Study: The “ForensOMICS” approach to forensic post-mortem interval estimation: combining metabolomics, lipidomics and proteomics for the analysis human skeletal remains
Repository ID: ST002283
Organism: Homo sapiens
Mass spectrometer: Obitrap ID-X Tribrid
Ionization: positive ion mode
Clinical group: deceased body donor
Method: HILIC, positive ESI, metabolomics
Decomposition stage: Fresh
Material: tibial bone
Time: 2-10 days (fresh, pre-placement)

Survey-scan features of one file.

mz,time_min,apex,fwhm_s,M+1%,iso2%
279.158,3.04,4.0e4,9,-,-
699.438,3.05,9.8e4,7,-,-
357.211,3.05,7.1e4,8,-,-
714.113,3.05,5.9e4,12,-,-
996.114,3.05,5.3e4,9,-,-
323.131,3.05,4.8e4,2,-,-
328.266,3.05,4.4e4,19,-,-
384.224,3.05,4.1e4,17,-,-
156.113,3.06,1.1e5,5,-,-
540.094,3.06,7.8e4,5,-,-
529.087,3.06,6.2e4,7,-,-
699.773,3.06,5.5e4,6,-,-
335.167,3.07,1.3e5,7,-,-
243.169,3.07,8.9e4,5,-,-
701.557,3.07,8.0e4,6,-,-
340.259,3.08,2.2e5,4,-,-
313.185,3.08,1.3e5,6,-,-
420.221,3.08,1.2e5,4,-,-
699.103,3.08,8.4e4,8,-,-
355.197,3.08,8.1e4,5,-,-
398.239,3.08,7.5e4,5,-,-
258.144,3.08,7.4e4,4,-,-
372.224,3.08,7.4e4,4,-,-
539.717,3.08,6.8e4,10,-,-
449.238,3.08,6.8e4,4,-,-
668.982,3.08,5.3e4,13,-,-
395.192,3.08,5.1e4,5,-,-
264.095,3.08,5.0e4,3,-,-
713.779,3.08,4.9e4,4,-,-
670.756,3.08,4.5e4,8,-,-
757.034,3.08,4.2e4,6,-,-
125.070,3.08,4.1e4,13,-,-
301.150,3.08,4.0e4,4,-,-
325.186,3.09,3.4e5,4,18,-
154.097,3.09,1.6e5,4,-,-
383.240,3.09,1.1e5,4,-,-
238.179,3.09,8.1e4,4,-,-
427.218,3.09,7.3e4,5,-,-
367.197,3.09,6.8e4,7,-,-
394.206,3.09,5.8e4,4,-,-
335.132,3.09,5.5e4,3,-,-
291.140,3.09,5.2e4,5,-,-
136.112,3.09,4.6e4,4,-,-
550.849,3.09,4.1e4,6,-,-
310.137,3.09,3.9e4,4,-,-
666.389,3.10,1.8e5,6,37,-
300.154,3.10,1.6e5,4,-,-
270.144,3.10,1.4e5,5,-,-
313.150,3.10,8.8e4,4,-,-
309.153,3.10,8.5e4,6,-,-
421.205,3.10,6.3e4,4,-,-
269.159,3.10,5.6e4,11,-,-
180.101,3.10,4.2e4,10,-,-
485.259,3.11,3.5e5,4,29,-
507.241,3.11,2.6e5,4,28,-
127.123,3.11,2.2e5,5,-,-
710.414,3.11,1.1e5,6,-,-
296.160,3.11,9.8e4,5,-,-
399.223,3.11,9.8e4,4,-,-
754.440,3.11,7.6e4,4,-,-
464.372,3.11,7.0e4,6,-,-
112.075,3.11,6.9e4,4,-,-
167.081,3.11,6.8e4,4,-,-
140.070,3.11,6.8e4,5,-,-
157.097,3.11,6.6e4,5,-,-
536.316,3.11,5.8e4,5,-,-
288.191,3.11,5.4e4,2,-,-
444.280,3.11,4.4e4,3,-,-
161.107,3.11,4.4e4,4,-,-
358.244,3.11,4.3e4,4,-,-
597.511,3.11,4.0e4,10,-,-
306.105,3.12,6.8e4,4,-,-
529.223,3.12,5.1e4,3,-,-
329.181,3.13,6.2e4,4,-,-
287.170,3.13,5.0e4,9,-,-
273.155,3.13,4.9e4,3,-,-
173.461,3.14,3.2e5,3,-,-
284.123,3.14,2.3e5,4,-,-
224.100,3.14,2.2e5,5,-,-
419.315,3.14,1.9e5,5,20,-
184.107,3.14,1.7e5,3,-,-
110.060,3.14,1.4e5,4,-,-
201.975,3.14,1.3e5,6,-,-
192.138,3.14,1.3e5,6,-,-
265.115,3.14,1.0e5,5,-,-
185.091,3.14,1.0e5,4,-,-
429.232,3.14,9.2e4,5,-,-
350.093,3.14,9.1e4,5,-,-
149.023,3.14,7.6e4,10,-,-
675.541,3.14,7.6e4,3,-,-
203.971,3.14,7.0e4,4,-,-
287.097,3.14,6.6e4,4,-,-
430.765,3.14,6.3e4,4,-,-
202.118,3.14,5.3e4,5,-,-
372.075,3.14,5.2e4,4,-,-
711.418,3.14,5.2e4,6,-,-
551.100,3.14,5.1e4,4,-,-
195.112,3.14,4.9e4,3,-,-
627.101,3.14,4.9e4,8,-,-
149.070,3.14,4.7e4,28,-,-
393.311,3.14,4.6e4,3,-,-
401.202,3.14,4.3e4,6,-,-
580.929,3.14,4.3e4,7,-,-
142.049,3.14,4.1e4,2,-,-
129.102,3.14,4.0e4,10,-,-
115.086,3.15,1.3e5,3,-,-
204.134,3.15,1.3e5,5,-,-
299.170,3.15,1.0e5,5,-,-
408.251,3.15,7.9e4,6,-,-
269.124,3.15,6.8e4,3,-,-
383.228,3.15,5.9e4,3,-,-
168.065,3.15,4.9e4,4,-,-
247.176,3.15,4.7e4,3,-,-
158.081,3.15,4.6e4,6,-,-
713.007,3.15,4.0e4,9,-,-
181.058,3.15,2.6e5,4,-,-
302.134,3.15,1.3e5,5,-,-
452.277,3.15,1.2e5,6,35,-
125.107,3.15,9.4e4,6,-,-
474.791,3.15,4.0e4,9,87,-
324.116,3.16,9.2e4,5,-,-
122.096,3.16,5.4e4,12,-,-
107.966,3.16,4.4e4,3,-,-
336.152,3.16,3.9e4,10,-,-
314.170,3.17,8.1e4,10,-,-
183.112,3.17,6.9e4,9,-,-
347.192,3.17,5.8e4,4,-,-
385.207,3.18,2.3e5,7,14,-
430.264,3.18,2.2e5,5,18,-
474.290,3.18,1.6e5,7,21,-
496.303,3.18,9.5e4,6,61,-
128.070,3.18,8.3e4,6,-,-
130.133,3.18,6.8e4,6,-,-
240.133,3.18,6.0e4,8,-,-
178.122,3.18,5.8e4,15,-,-
518.315,3.19,8.8e4,8,42,-
451.214,3.19,5.8e4,7,-,-
214.154,3.20,3.0e5,5,11,-
127.050,3.20,7.2e4,5,-,-
410.170,3.22,8.5e4,6,-,-
288.154,3.22,4.0e4,10,-,-
341.180,3.23,3.7e5,5,14,-
407.188,3.23,2.0e5,5,16,-
386.238,3.23,1.7e5,5,26,-
173.460,3.23,1.3e5,6,-,-
270.217,3.23,1.3e5,4,-,-
169.033,3.23,1.1e5,4,-,-
227.211,3.23,8.8e4,4,-,-
128.143,3.23,7.4e4,4,-,-
328.149,3.23,7.2e4,3,-,-
540.329,3.23,6.3e4,10,44,-
666.129,3.23,5.3e4,13,-,-
328.186,3.23,5.0e4,3,-,-
295.175,3.23,4.0e4,4,-,-
363.162,3.24,3.6e5,4,-,-
352.231,3.24,1.9e5,4,22,-
399.233,3.24,5.3e4,3,-,-
379.136,3.24,5.1e4,6,-,-
211.107,3.25,1.8e5,5,-,-
228.133,3.25,1.7e5,5,-,-
153.065,3.25,1.2e5,5,-,-
154.049,3.25,6.2e4,4,-,-
286.186,3.25,5.2e4,3,-,-
291.141,3.25,5.2e4,4,-,-
637.113,3.25,4.8e4,5,-,-
112.075,3.25,4.7e4,3,-,-
469.861,3.25,4.5e4,32,-,-
565.811,3.25,4.1e4,3,-,-
250.115,3.26,2.2e5,4,-,-
229.154,3.26,2.0e5,4,-,-
343.126,3.26,1.2e5,6,-,-
115.123,3.26,1.2e5,4,-,-
564.265,3.26,9.6e4,5,35,-
140.070,3.26,9.5e4,5,-,-
562.341,3.26,6.8e4,12,70,-
187.126,3.26,5.2e4,18,-,-
584.355,3.26,5.0e4,8,86,-
584.471,3.26,4.6e4,8,-,-
113.034,3.26,4.5e4,3,-,-
187.107,3.26,4.0e4,3,-,-
563.736,3.27,9.1e4,9,55,-
103.955,3.27,4.6e4,6,-,-
259.176,3.28,2.8e5,4,-,-
449.211,3.28,1.5e5,4,-,-
178.133,3.28,1.3e5,5,-,-
196.107,3.28,9.9e4,4,-,-
342.211,3.29,2.6e5,5,15,-
857.596,3.29,2.0e5,11,-,-
550.417,3.29,1.9e5,7,-,-
316.149,3.29,1.8e5,5,-,-
453.784,3.29,1.8e5,2,-,-
252.074,3.29,1.6e5,4,-,-
622.103,3.29,1.6e5,5,-,-
252.206,3.29,1.6e5,4,-,-
338.131,3.29,1.5e5,4,-,-
814.574,3.29,1.4e5,15,-,-
705.010,3.29,1.4e5,6,-,-
778.544,3.29,1.2e5,3,-,-
483.877,3.29,1.2e5,12,-,-
436.179,3.29,1.0e5,4,-,-
132.065,3.29,9.8e4,10,-,-
771.049,3.29,9.6e4,7,-,-
572.932,3.29,9.6e4,4,-,-
685.563,3.29,8.8e4,3,-,-
355.207,3.29,8.8e4,4,-,-
844.082,3.29,8.7e4,5,-,-
224.100,3.29,8.7e4,5,-,-
880.612,3.29,8.6e4,11,-,-
606.368,3.29,8.5e4,5,-,-
708.509,3.29,7.9e4,4,-,-
272.171,3.29,7.9e4,4,-,-
804.487,3.29,6.6e4,7,-,-
965.715,3.29,6.3e4,6,-,-
650.394,3.29,6.2e4,4,-,-
583.743,3.29,6.0e4,6,-,-
414.198,3.29,6.0e4,4,-,-
512.821,3.29,6.0e4,6,-,-
628.381,3.29,5.8e4,9,-,-
408.368,3.29,5.7e4,18,-,-
887.605,3.29,5.6e4,3,-,-
641.538,3.29,5.6e4,9,-,-
757.033,3.29,5.5e4,12,-,-
665.795,3.29,5.0e4,4,-,-
745.585,3.29,4.9e4,35,-,-
543.339,3.29,4.7e4,9,-,-
243.181,3.29,4.2e4,3,-,-
204.138,3.29,4.2e4,11,-,-
754.473,3.29,4.2e4,4,-,-
225.159,3.30,6.6e4,5,-,-
157.097,3.30,4.8e4,7,-,-
306.144,3.31,4.2e4,3,-,-
321.153,3.32,4.9e4,6,-,-
190.097,3.34,8.6e4,4,-,-
734.018,3.35,3.3e5,6,-,-
594.443,3.35,2.9e5,12,-,-
151.061,3.35,2.9e5,4,-,-
858.098,3.35,2.7e5,2,17,-
948.716,3.35,2.2e5,6,-,-
142.122,3.35,2.1e5,3,-,-
712.506,3.35,1.9e5,7,-,-
778.043,3.35,1.9e5,13,29,-
992.742,3.35,1.7e5,6,-,-
624.454,3.35,1.6e5,7,-,-
156.113,3.35,1.6e5,4,-,-
482.404,3.35,1.5e5,6,31,-
721.504,3.35,1.4e5,10,50,-
879.609,3.35,1.3e5,10,89,-
578.412,3.35,1.3e5,8,-,-
580.428,3.35,1.3e5,6,-,-
598.084,3.35,1.3e5,2,-,-
638.971,3.35,1.2e5,3,-,-
775.481,3.35,1.2e5,2,-,-
836.587,3.35,1.2e5,6,-,-
621.768,3.35,1.1e5,3,-,-
554.058,3.35,1.1e5,18,-,-
793.062,3.35,1.0e5,3,-,-
815.075,3.35,9.6e4,2,-,-
394.352,3.35,9.4e4,21,-,-
594.945,3.35,9.1e4,6,-,-
492.815,3.35,9.1e4,7,-,-
410.787,3.35,8.9e4,2,-,-
540.445,3.35,8.5e4,2,-,-
240.231,3.35,7.8e4,5,-,-
612.425,3.35,7.7e4,5,-,-
833.636,3.35,7.4e4,3,-,-
760.460,3.35,7.4e4,2,-,-
184.985,3.35,7.1e4,38,-,-
902.625,3.35,7.1e4,5,-,-
637.113,3.35,6.8e4,5,-,-
270.154,3.35,6.7e4,5,-,-
602.942,3.35,6.6e4,9,-,-
311.180,3.35,6.6e4,2,-,-
305.156,3.35,6.5e4,3,-,-
539.717,3.35,6.0e4,11,-,-
710.446,3.35,6.0e4,3,-,-
892.539,3.35,6.0e4,7,70,-
644.456,3.35,5.6e4,4,-,-
207.122,3.35,5.5e4,5,-,-
469.799,3.35,5.3e4,12,-,-
994.749,3.35,5.3e4,5,-,-
651.788,3.35,5.3e4,4,-,-
537.534,3.35,5.3e4,3,-,-
950.722,3.35,5.2e4,5,-,-
749.537,3.35,5.1e4,5,-,-
345.231,3.35,5.1e4,25,-,-
554.392,3.35,5.0e4,8,-,-
657.532,3.35,4.9e4,6,-,-
642.110,3.35,4.8e4,10,-,-
139.987,3.35,4.7e4,6,-,-
538.344,3.35,4.4e4,20,-,-
744.451,3.35,4.2e4,8,-,-
303.883,3.35,4.1e4,5,-,-
235.117,3.35,4.1e4,5,-,-
863.535,3.35,4.0e4,15,-,-
666.466,3.36,5.6e4,6,-,-
627.099,3.36,4.2e4,9,-,-
455.260,3.37,5.0e4,6,-,-
231.083,3.38,3.3e5,5,-,-
102.127,3.39,9.9e4,6,-,-
209.101,3.39,9.7e4,5,-,-
268.089,3.39,4.4e4,4,-,-
355.160,3.39,4.3e4,6,-,-
173.461,3.40,8.9e4,6,-,-
185.091,3.40,6.8e4,6,-,-
115.086,3.40,5.7e4,5,-,-
627.435,3.40,5.0e4,13,-,-
254.159,3.41,1.0e5,5,-,-
228.133,3.41,1.0e5,5,-,-
137.107,3.41,8.4e4,4,-,-
149.107,3.41,7.4e4,6,-,-
469.292,3.41,6.2e4,8,33,-
397.207,3.41,6.0e4,5,-,-
279.158,3.43,4.1e4,29,-,-
231.169,3.44,4.9e4,6,-,-
294.141,3.45,9.9e4,5,-,-
328.149,3.45,9.1e4,7,-,-
420.404,3.45,4.4e4,38,-,-
489.806,3.45,4.2e4,7,-,-
210.084,3.46,2.3e5,5,-,-
554.831,3.46,1.0e5,5,-,-
272.160,3.46,1.0e5,5,-,-
130.049,3.46,5.5e4,5,-,-
171.076,3.46,4.7e4,4,-,-
167.081,3.46,4.6e4,4,-,-
127.122,3.46,4.1e4,4,-,-
287.099,3.47,2.4e5,4,16,-
453.343,3.47,1.4e5,5,28,-
121.039,3.47,6.2e4,5,-,-
153.063,3.47,5.2e4,3,-,-
114.054,3.47,4.9e4,6,-,-
131.081,3.47,4.3e4,6,-,-
229.098,3.48,9.5e4,3,-,-
246.977,3.48,4.6e4,5,-,-
280.096,3.48,4.4e4,36,-,-
102.055,3.49,1.7e5,5,-,-
283.212,3.49,1.1e5,4,-,-
655.879,3.49,1.1e5,4,-,-
213.123,3.49,1.0e5,10,-,-
152.081,3.49,6.3e4,5,-,-
324.116,3.49,5.9e4,5,-,-
142.097,3.49,4.1e4,4,-,-
282.144,3.50,9.4e4,5,-,-
302.134,3.50,8.0e4,5,-,-
116.118,3.51,1.1e5,4,-,-
254.149,3.51,4.3e4,5,-,-
113.107,3.52,5.3e4,5,-,-
256.128,3.54,1.5e5,7,-,-
295.137,3.54,1.1e5,6,-,-
111.091,3.54,1.0e5,6,-,-
273.155,3.54,5.4e4,6,-,-
540.329,3.54,4.5e4,6,-,-
866.095,3.55,6.1e4,61,-,-
259.049,3.55,4.1e4,6,-,-
179.969,3.56,7.3e4,6,-,-
147.091,3.58,4.1e4,5,-,-
187.057,3.60,4.6e4,5,-,-
562.342,3.61,7.7e4,7,40,-
237.084,3.61,6.6e4,5,-,-
650.394,3.61,4.8e4,16,-,-
314.170,3.61,4.6e4,12,-,-
215.102,3.62,4.8e4,6,-,-
321.152,3.63,5.5e4,6,-,-
251.099,3.63,5.3e4,5,-,-
226.068,3.64,6.4e4,5,-,-
229.117,3.64,6.4e4,8,-,-
513.816,3.66,3.1e5,5,17,-
573.848,3.66,2.1e5,4,-,-
173.459,3.66,1.4e5,7,-,-
524.371,3.66,1.2e5,6,39,-
453.343,3.66,9.9e4,5,-,-
299.170,3.66,9.0e4,6,-,-
527.842,3.66,5.8e4,3,-,-
584.355,3.66,5.7e4,11,100,-
281.123,3.66,5.7e4,5,-,-
322.137,3.66,5.1e4,4,-,-
553.019,3.66,5.0e4,10,-,-
571.853,3.66,4.8e4,3,-,-
205.961,3.66,4.3e4,6,-,-
627.434,3.66,4.3e4,6,-,-
521.771,3.66,4.0e4,20,-,-
173.462,3.67,1.9e5,10,-,-
188.127,3.67,1.7e5,5,-,-
116.070,3.67,1.1e5,2,-,-
606.368,3.67,8.5e4,6,42,-
225.123,3.67,4.6e4,5,-,-
268.128,3.68,5.6e4,5,-,-
300.154,3.69,9.0e4,6,-,-
464.298,3.69,5.8e4,9,-,-
480.344,3.70,1.8e5,6,28,-
122.071,3.70,1.4e5,5,-,-
215.175,3.70,7.2e4,6,-,-
116.070,3.70,2.7e5,3,-,-
217.154,3.70,6.9e4,6,-,-
628.381,3.70,6.4e4,16,76,-
172.107,3.70,4.9e4,3,-,-
206.174,3.71,1.5e5,5,-,-
149.107,3.71,7.5e4,5,-,-
285.155,3.71,4.6e4,7,-,-
141.065,3.72,1.9e5,5,-,-
211.143,3.72,6.3e4,6,-,-
